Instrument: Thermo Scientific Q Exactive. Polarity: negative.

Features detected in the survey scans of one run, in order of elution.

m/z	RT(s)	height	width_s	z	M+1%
977.349	423	1.8e5	13	-	-
892.007	423	1.2e5	5	-	-
382.985	423	1.2e5	8	-	-
359.978	424	4.1e5	15	-	-
360.977	424	3.1e5	19	-	-
730.667	424	2.4e5	11	-	-
978.015	424	2.3e5	10	-	-
519.320	424	2.1e5	9	-	-
874.671	424	2.0e5	12	-	-
918.507	424	2.0e5	6	-	-
478.660	424	1.7e5	12	-	-
87.946	424	1.2e5	23	-	-
198.970	424	1.1e5	16	-	-
597.494	424	4.3e5	17	-	-
425.657	424	3.5e5	14	-	-
598.493	424	3.4e5	8	-	-
496.327	424	3.4e5	12	-	-
765.338	424	3.1e5	12	-	-
70.926	424	2.2e5	5	-	-
643.661	424	1.9e5	9	-	-
499.989	424	1.7e5	12	-	-
540.497	424	1.5e5	16	-	-
464.486	424	1.5e5	9	-	-
500.655	424	1.4e5	12	-	-
702.503	424	1.4e5	8	-	-
916.512	424	1.3e5	14	2	83
694.001	424	7.6e5	15	1	27
434.490	424	7.5e5	15	-	-
445.321	424	7.4e5	15	-	-
443.990	424	5.2e5	15	-	-
802.005	424	4.9e5	11	-	-
542.494	424	4.5e5	14	-	-
570.993	424	3.7e5	14	-	-
408.655	424	3.4e5	13	-	-
479.325	424	3.1e5	11	-	-
768.000	424	2.5e5	12	-	-
782.007	424	2.2e5	14	-	-
392.984	424	2.1e5	13	-	-
502.318	424	1.7e5	12	-	-
944.509	424	1.7e5	12	-	-
